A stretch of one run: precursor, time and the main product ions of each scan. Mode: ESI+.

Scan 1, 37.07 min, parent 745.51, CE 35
310.49:9%, 313.27:16%, 317.47:18%, 335.23:10%, 339.41:17%, 467.55:24%, 483.23:11%, 572.55:20%, 573.52:100%, 608.42:16%, 633.46:16%, 634.57:9%, 655.95:11%, 684.78:10%, 709.60:16%, 727.22:52%, 728.80:26%, 731.97:19%

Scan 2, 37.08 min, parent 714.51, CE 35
573.46:100%, 574.58:39%, 601.66:5%

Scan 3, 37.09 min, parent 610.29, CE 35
195.08:15%, 224.15:4%, 236.21:10%, 365.27:13%, 366.34:4%, 368.29:10%, 397.33:100%, 398.28:23%, 436.18:14%, 448.30:99%, 449.27:25%, 577.35:24%, 578.30:9%

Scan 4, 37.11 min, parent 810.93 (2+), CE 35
665.83:14%, 666.66:16%, 680.09:95%, 681.07:18%, 722.68:29%, 727.80:11%, 736.36:100%, 737.11:94%, 788.15:32%, 792.98:7%, 793.68:11%, 1065.57:14%, 1066.53:7%, 1164.61:31%, 1165.64:18%, 1166.63:6%, 1221.62:12%, 1222.53:8%

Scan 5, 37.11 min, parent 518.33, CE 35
184.15:100%, 185.12:5%, 500.38:47%, 501.48:13%

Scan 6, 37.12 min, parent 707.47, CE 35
595.47:100%, 596.52:21%

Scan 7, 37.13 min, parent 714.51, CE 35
573.46:100%, 574.51:33%

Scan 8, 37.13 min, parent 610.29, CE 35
195.19:13%, 236.18:8%, 365.25:12%, 368.26:9%, 395.32:5%, 397.26:100%, 398.27:23%, 436.13:14%, 448.31:99%, 449.26:24%, 450.36:4%, 577.36:23%, 578.38:7%

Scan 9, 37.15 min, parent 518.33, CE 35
184.12:100%, 185.20:6%, 500.39:46%, 501.36:12%

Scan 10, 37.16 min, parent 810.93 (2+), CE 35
665.97:20%, 666.75:12%, 680.07:93%, 681.03:20%, 722.67:29%, 727.74:11%, 736.34:100%, 736.94:59%, 737.67:31%, 788.17:23%, 789.04:7%, 793.59:11%, 1065.53:14%, 1066.57:9%, 1164.61:34%, 1165.61:16%, 1221.59:16%, 1222.66:7%

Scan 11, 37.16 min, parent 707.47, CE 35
595.50:100%, 596.64:22%

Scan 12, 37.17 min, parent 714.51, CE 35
573.44:100%, 574.49:41%, 601.58:4%

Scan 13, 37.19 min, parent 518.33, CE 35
184.11:100%, 185.13:5%, 500.37:45%, 501.36:10%

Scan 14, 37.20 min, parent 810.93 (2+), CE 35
666.05:19%, 680.09:54%, 681.04:14%, 722.65:17%, 728.12:5%, 736.60:100%, 737.52:19%, 788.20:18%, 789.22:5%, 793.07:4%, 793.67:8%, 1065.53:6%, 1066.58:6%, 1164.51:18%, 1165.60:12%, 1166.75:4%, 1221.63:7%, 1222.65:5%

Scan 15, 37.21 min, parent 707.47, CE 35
317.42:4%, 595.46:100%, 596.51:23%

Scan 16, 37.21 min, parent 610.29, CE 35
195.11:14%, 236.21:9%, 365.28:11%, 366.37:4%, 368.19:10%, 396.62:10%, 397.28:95%, 398.36:24%, 436.21:14%, 448.23:100%, 449.29:27%, 577.29:20%, 578.33:7%

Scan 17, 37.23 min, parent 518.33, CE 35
184.18:100%, 185.19:5%, 500.35:45%, 501.38:12%

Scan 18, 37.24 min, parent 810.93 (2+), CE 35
666.07:20%, 680.10:63%, 681.03:17%, 722.43:12%, 723.19:12%, 727.58:6%, 728.44:5%, 736.62:100%, 737.54:31%, 787.91:14%, 788.70:13%, 793.48:11%, 1065.57:11%, 1066.55:5%, 1164.54:21%, 1165.64:12%, 1221.61:9%, 1222.54:6%

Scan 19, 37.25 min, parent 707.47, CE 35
595.47:100%, 596.47:26%

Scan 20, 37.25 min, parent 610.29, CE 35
195.10:16%, 236.21:9%, 365.22:13%, 366.31:5%, 368.29:8%, 396.50:7%, 397.32:96%, 398.31:26%, 399.30:5%, 436.14:16%, 448.24:100%, 449.25:26%, 450.23:5%, 577.26:23%, 578.25:8%

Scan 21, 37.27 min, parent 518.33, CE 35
184.11:100%, 185.13:4%, 500.41:49%, 501.45:11%

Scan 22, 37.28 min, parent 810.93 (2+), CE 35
665.80:9%, 666.58:9%, 680.07:57%, 681.04:12%, 722.72:15%, 727.74:5%, 736.64:100%, 737.63:17%, 788.07:13%, 788.95:4%, 793.26:6%, 1065.46:9%, 1066.54:5%, 1164.67:20%, 1165.64:11%, 1221.59:8%, 1222.60:7%

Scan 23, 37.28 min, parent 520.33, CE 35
184.12:100%, 185.11:7%, 500.35:53%, 501.39:19%

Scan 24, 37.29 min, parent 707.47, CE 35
595.49:100%, 596.52:21%

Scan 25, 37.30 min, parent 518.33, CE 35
184.17:100%, 500.42:45%, 501.39:11%

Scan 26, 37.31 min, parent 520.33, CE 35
184.13:100%, 185.15:7%, 500.37:56%, 501.39:16%

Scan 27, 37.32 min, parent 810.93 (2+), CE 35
665.82:8%, 666.64:9%, 680.10:78%, 681.10:11%, 722.63:14%, 727.79:5%, 736.61:100%, 737.54:25%, 788.19:20%, 793.61:9%, 994.58:5%, 1065.52:11%, 1066.57:5%, 1164.56:18%, 1165.52:17%, 1166.66:6%, 1221.63:11%, 1222.59:9%

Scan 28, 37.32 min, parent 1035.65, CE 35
500.41:69%, 501.42:5%, 518.34:100%, 519.39:18%, 532.44:8%, 701.33:15%, 810.76:9%

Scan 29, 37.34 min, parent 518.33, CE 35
184.11:100%, 185.17:4%, 500.35:47%, 501.39:10%

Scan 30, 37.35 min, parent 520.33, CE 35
184.09:100%, 185.21:7%, 500.38:57%, 501.43:17%

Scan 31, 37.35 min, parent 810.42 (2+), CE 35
666.05:16%, 680.13:63%, 681.11:8%, 722.62:19%, 727.79:6%, 736.63:100%, 737.55:17%, 788.13:16%, 789.12:5%, 793.20:8%, 794.24:4%, 1065.46:9%, 1066.57:6%, 1164.62:17%, 1165.56:10%, 1221.65:9%, 1222.61:4%

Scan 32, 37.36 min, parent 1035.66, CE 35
500.36:52%, 501.31:13%, 518.35:100%, 519.35:14%, 676.26:5%, 701.18:22%, 1017.63:4%

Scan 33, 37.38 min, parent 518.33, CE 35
184.17:100%, 185.06:6%, 500.39:51%, 501.47:13%

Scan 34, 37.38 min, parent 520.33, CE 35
184.09:100%, 185.18:6%, 500.41:53%, 501.40:16%

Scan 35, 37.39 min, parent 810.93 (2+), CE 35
665.89:11%, 666.60:7%, 679.89:36%, 680.53:34%, 681.47:5%, 722.35:11%, 723.14:10%, 728.20:6%, 736.65:100%, 737.55:17%, 788.05:12%, 793.73:6%, 1065.50:8%, 1066.58:5%, 1164.62:18%, 1165.64:12%, 1221.61:9%, 1222.64:5%

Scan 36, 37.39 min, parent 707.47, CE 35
595.51:100%, 596.59:21%

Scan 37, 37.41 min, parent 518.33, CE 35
184.11:100%, 500.44:46%, 501.48:10%

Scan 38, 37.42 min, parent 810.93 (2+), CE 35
666.13:18%, 679.87:38%, 680.58:38%, 722.61:14%, 723.59:5%, 736.65:100%, 737.65:20%, 788.10:17%, 793.17:9%, 794.07:4%, 994.56:5%, 1065.53:12%, 1066.53:5%, 1164.57:23%, 1165.62:14%, 1221.64:10%, 1222.58:5%

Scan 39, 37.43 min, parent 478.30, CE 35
337.32:100%, 338.28:14%

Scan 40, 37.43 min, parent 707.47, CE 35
595.52:100%, 596.54:18%

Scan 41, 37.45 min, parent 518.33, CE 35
184.08:100%, 185.15:5%, 500.39:46%, 501.42:12%

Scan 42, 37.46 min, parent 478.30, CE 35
337.34:100%, 338.43:14%

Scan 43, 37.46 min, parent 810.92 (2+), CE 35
666.07:26%, 666.90:6%, 679.81:50%, 680.66:49%, 722.65:23%, 728.04:7%, 736.39:82%, 737.13:100%, 787.98:13%, 788.83:14%, 793.20:16%, 994.53:6%, 1065.56:10%, 1066.49:6%, 1164.59:24%, 1165.64:15%, 1221.60:12%, 1222.63:8%

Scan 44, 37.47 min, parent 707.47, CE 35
595.50:100%, 596.61:19%

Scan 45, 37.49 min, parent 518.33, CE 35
184.10:100%, 185.18:4%, 500.43:49%, 501.49:11%

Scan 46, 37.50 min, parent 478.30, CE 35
337.36:100%, 338.33:16%

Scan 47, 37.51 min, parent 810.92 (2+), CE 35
666.11:21%, 679.82:41%, 680.59:40%, 681.51:6%, 722.66:18%, 736.68:100%, 737.55:22%, 788.14:18%, 792.86:6%, 793.77:6%, 994.53:5%, 1065.49:8%, 1066.57:6%, 1164.62:19%, 1165.57:13%, 1166.55:5%, 1221.61:9%, 1222.60:6%

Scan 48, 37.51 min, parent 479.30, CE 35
337.35:100%, 338.35:21%

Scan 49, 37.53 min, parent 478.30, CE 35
337.35:100%, 338.31:18%

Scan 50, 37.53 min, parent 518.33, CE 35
184.09:100%, 185.18:5%, 500.37:42%, 501.40:12%

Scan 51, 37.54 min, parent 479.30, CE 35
337.32:100%, 338.27:24%, 460.23:4%

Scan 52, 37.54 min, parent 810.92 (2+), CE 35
666.11:22%, 680.10:70%, 681.09:14%, 722.68:17%, 728.00:7%, 736.66:100%, 737.65:23%, 788.14:17%, 789.14:4%, 793.25:8%, 794.17:5%, 994.55:6%, 1065.57:11%, 1066.58:5%, 1164.59:25%, 1165.64:15%, 1221.61:10%, 1222.53:7%

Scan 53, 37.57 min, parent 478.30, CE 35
337.36:100%, 338.44:17%

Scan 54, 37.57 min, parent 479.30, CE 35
337.32:100%, 338.31:22%

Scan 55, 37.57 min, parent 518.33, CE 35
184.13:100%, 185.17:4%, 500.35:51%, 501.34:14%

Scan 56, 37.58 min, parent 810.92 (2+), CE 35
665.84:28%, 666.50:21%, 679.76:56%, 680.57:56%, 722.63:19%, 727.57:15%, 736.36:95%, 737.08:100%, 787.90:16%, 788.61:24%, 793.51:17%, 994.34:9%, 1065.51:16%, 1066.55:9%, 1164.50:32%, 1165.52:26%, 1221.62:15%, 1222.70:11%

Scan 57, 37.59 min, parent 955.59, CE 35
337.30:75%, 338.39:7%, 478.18:100%, 479.27:8%

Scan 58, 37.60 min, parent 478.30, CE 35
337.31:100%, 338.35:17%

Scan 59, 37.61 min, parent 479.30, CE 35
337.31:100%, 338.30:22%

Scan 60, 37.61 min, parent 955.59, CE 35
337.29:69%, 338.39:7%, 478.18:100%, 479.21:11%

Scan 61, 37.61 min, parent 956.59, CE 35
337.38:63%, 338.42:11%, 478.19:100%, 479.17:17%

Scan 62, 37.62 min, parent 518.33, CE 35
184.08:100%, 500.34:50%, 501.45:13%

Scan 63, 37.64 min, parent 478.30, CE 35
337.31:100%, 338.32:16%

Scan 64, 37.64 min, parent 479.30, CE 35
337.37:100%, 338.33:21%

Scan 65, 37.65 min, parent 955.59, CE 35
337.35:73%, 478.19:100%, 479.13:6%

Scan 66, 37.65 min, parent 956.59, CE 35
337.38:59%, 338.35:13%, 478.20:100%, 479.21:17%

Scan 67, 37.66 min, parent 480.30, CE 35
337.41:100%, 338.35:54%, 339.43:7%

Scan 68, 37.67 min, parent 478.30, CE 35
337.36:100%, 338.35:15%

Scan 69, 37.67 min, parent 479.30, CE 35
337.33:100%, 338.27:25%

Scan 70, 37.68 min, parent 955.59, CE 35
337.37:73%, 338.47:5%, 478.20:100%, 479.28:5%

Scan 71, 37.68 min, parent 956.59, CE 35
337.34:63%, 338.31:12%, 478.17:100%, 479.22:19%

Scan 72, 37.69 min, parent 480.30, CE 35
337.42:100%, 338.33:76%, 339.32:11%, 460.24:5%, 461.24:4%

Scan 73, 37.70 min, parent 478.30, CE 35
337.36:100%, 338.31:18%, 460.27:4%

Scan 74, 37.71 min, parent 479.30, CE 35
337.37:100%, 338.35:20%

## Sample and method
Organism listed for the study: Solanum melongena
Acquired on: LTQ-FT (Thermo Fisher Scientific)
Sample: tissue: flesh of fruit; cultivar: Senryounigou; organism: Solanum melongena
Project: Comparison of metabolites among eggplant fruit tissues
